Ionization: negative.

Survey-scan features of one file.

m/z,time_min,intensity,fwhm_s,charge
385.115,2.52,1.5e1,3,-
183.013,2.54,1.8e1,10,-
531.943,2.54,6.1e0,5,-
481.033,2.57,1.9e1,4,-
176.032,2.58,3.4e1,3,-
464.048,2.59,1.5e1,5,-
436.033,2.59,1.2e1,7,-
424.010,2.59,7.1e0,5,-
102.952,2.60,1.2e1,5,-
161.968,2.60,5.1e0,5,-
103.915,2.62,9.4e0,3,-
620.024,2.62,5.1e0,3,-
116.927,2.63,1.7e1,11,-
145.929,2.63,5.1e0,5,-
114.053,2.65,3.0e1,3,-
341.090,2.66,2.2e1,3,-
156.068,2.66,1.7e1,4,-
403.042,2.66,2.6e1,3,-
441.936,2.66,1.0e1,3,-
683.070,2.66,5.1e0,5,-
153.016,2.67,3.3e1,4,-
176.073,2.67,1.7e1,3,-
480.046,2.67,1.0e1,3,-
101.022,2.67,9.1e0,2,-
406.946,2.67,6.1e0,2,-
404.057,2.67,6.1e0,4,-
128.068,2.68,7.1e0,2,-
134.037,2.68,3.0e0,5,-
421.132,2.69,1.8e1,3,-
834.274,2.70,1.1e1,3,-
206.970,2.70,1.1e1,6,-
112.983,2.70,6.5e0,8,-
102.948,2.71,1.5e1,4,-
113.022,2.71,3.0e0,4,-
146.081,2.72,1.6e1,2,-
173.869,2.72,4.1e0,3,-
664.037,2.72,3.0e0,4,-
151.905,2.73,6.1e0,3,-
617.966,2.73,3.0e0,3,-
787.294,2.73,2.0e0,4,-
183.015,2.74,2.2e1,8,-
134.989,2.75,1.1e1,2,-
103.918,2.76,1.1e1,11,-
134.865,2.76,3.0e0,4,-
352.851,2.78,4.1e0,6,-
102.944,2.80,1.4e1,8,-
410.065,2.81,3.0e0,3,-
306.084,2.82,3.7e0,3,-
404.994,2.83,1.4e1,3,-
116.927,2.85,2.3e1,29,-
594.170,2.85,1.0e1,8,-
453.037,2.85,9.1e0,3,-
115.921,2.85,5.1e0,6,-
434.004,2.86,8.6e0,2,-
315.081,2.87,2.1e1,2,-
415.098,2.88,1.1e1,4,-
565.051,2.88,1.1e1,3,-
151.039,2.88,1.1e1,4,-
183.013,2.89,1.5e1,7,-
727.176,2.90,1.5e1,4,-
612.133,2.90,5.1e0,3,-
744.996,2.90,2.0e0,5,-
146.936,2.91,8.1e0,5,-
113.018,2.91,4.1e0,6,-
206.971,2.92,1.6e1,6,-
146.940,2.92,1.1e1,6,-
121.027,2.93,4.1e0,5,-
114.949,2.93,2.0e0,6,-
432.102,2.94,2.9e1,3,-
568.077,2.94,8.1e0,4,-
115.921,2.95,7.1e0,4,-
1459.445,2.95,3.0e0,3,-
118.994,2.96,8.1e0,4,-
162.979,2.97,7.3e0,4,-
158.896,2.97,4.1e0,4,-
611.146,2.99,1.5e1,4,-
134.986,2.99,9.1e0,5,-
473.144,2.99,5.1e0,4,-
175.977,2.99,8.1e0,3,-
145.928,2.99,6.1e0,7,-
102.948,3.01,2.4e1,10,-
565.050,3.01,8.8e0,6,-
176.837,3.01,5.1e0,4,-
138.013,3.01,5.1e0,4,-
371.085,3.01,3.0e0,2,-
1153.392,3.02,1.5e1,5,-
206.971,3.04,1.5e1,5,-
103.917,3.04,9.1e0,5,-
190.923,3.04,7.1e0,5,-
105.941,3.04,3.0e0,3,-
150.915,3.07,4.1e0,3,-
102.949,3.08,1.7e1,3,-
183.016,3.08,1.7e1,5,-
103.923,3.08,1.2e1,4,-
217.853,3.08,4.1e0,3,-
516.963,3.11,2.7e1,3,-
418.026,3.11,1.6e1,2,-
547.918,3.11,1.5e1,2,-
889.132,3.11,7.1e0,5,-
892.004,3.12,3.4e1,3,-
857.087,3.12,2.7e1,3,-
440.022,3.12,2.0e1,5,-
546.921,3.12,1.6e1,3,-
240.998,3.12,1.5e1,2,-
586.919,3.12,1.1e1,4,-
115.917,3.12,8.1e0,7,-
425.032,3.13,3.3e1,3,-
887.142,3.13,3.0e1,4,-
421.515,3.13,2.6e1,3,-
475.963,3.13,2.4e1,5,-
492.969,3.13,1.8e1,3,-
183.009,3.13,1.2e1,5,-
442.028,3.14,5.6e0,5,-
226.877,3.15,2.1e1,4,-
769.153,3.15,1.5e1,3,-
534.941,3.15,1.3e1,7,-
229.017,3.15,6.1e0,4,-
101.022,3.17,8.1e0,3,-
1473.506,3.19,1.8e1,4,-
183.017,3.20,1.4e1,5,-
146.938,3.20,1.0e1,3,-
109.030,3.20,6.1e0,3,-
145.924,3.20,4.1e0,4,-
429.978,3.21,2.9e1,3,-
471.013,3.21,2.2e1,3,-
103.920,3.22,6.1e0,5,-
267.090,3.26,2.9e1,3,-
475.142,3.27,2.6e1,3,-
162.984,3.27,1.0e1,10,-
483.045,3.27,8.1e0,4,-
104.924,3.27,3.0e0,6,-
102.947,3.28,1.6e1,12,-
175.058,3.28,3.0e0,6,-
156.893,3.30,4.1e0,2,-
162.979,3.31,1.1e1,8,-
118.994,3.31,5.1e0,4,-
100.931,3.31,3.0e0,4,-
145.936,3.32,8.1e0,6,-
183.015,3.33,2.2e1,8,-
146.939,3.33,1.0e1,4,-
513.050,3.38,1.4e1,4,-
115.920,3.38,1.1e1,3,-
652.070,3.39,1.1e1,4,-
913.109,3.40,2.2e1,3,-
195.028,3.40,1.7e1,4,-
1344.173,3.40,1.6e1,2,-
703.054,3.41,2.9e1,3,-
868.062,3.41,2.9e1,3,-
448.563,3.41,2.6e1,3,-
448.386,3.41,2.1e1,3,-
541.985,3.41,2.1e1,3,-
471.033,3.41,8.1e0,6,-
152.893,3.42,3.1e1,5,-
499.960,3.42,3.0e1,5,-
469.030,3.42,1.3e1,4,-
184.868,3.42,6.1e0,7,-
784.144,3.43,2.6e1,11,-
102.948,3.46,1.7e1,2,-
183.017,3.47,1.0e1,4,-
183.012,3.48,1.9e1,7,-
382.104,3.48,1.1e1,4,-
178.983,3.48,7.1e0,4,-
118.992,3.49,8.6e0,4,-
193.054,3.49,7.5e0,3,-
102.952,3.50,1.4e1,4,-
146.937,3.50,8.1e0,4,-
134.985,3.51,1.0e1,4,-
385.109,3.53,1.3e1,3,-
429.128,3.54,1.9e1,5,-
206.972,3.56,1.3e1,3,-
103.921,3.56,1.0e1,6,-
130.887,3.57,4.1e0,4,-
551.159,3.58,8.1e0,3,-
183.018,3.59,1.6e1,5,-
1216.879,3.59,8.1e0,3,-
1377.466,3.60,8.1e0,3,-
609.142,3.61,2.7e1,2,-
455.097,3.62,2.6e1,5,-
206.974,3.62,1.7e1,2,-
118.990,3.62,9.1e0,7,-
306.063,3.62,4.1e0,5,-
420.050,3.63,9.1e0,4,-
145.931,3.64,8.7e0,2,-
146.938,3.66,9.0e0,4,-
175.063,3.66,7.1e0,3,-
115.921,3.68,9.1e0,7,-
117.931,3.68,5.1e0,7,-
492.089,3.69,3.0e1,6,-
487.110,3.70,1.9e1,3,-
265.068,3.70,8.1e0,2,-
146.892,3.70,4.1e0,3,-
382.110,3.70,1.5e1,3,-
183.017,3.70,1.5e1,6,-
190.054,3.71,1.2e1,4,-
351.115,3.72,2.6e1,3,-
399.097,3.73,1.2e1,5,-
386.108,3.74,1.1e1,4,-
178.979,3.74,6.1e0,6,-
103.919,3.75,9.1e0,5,-
117.931,3.75,5.1e0,7,-
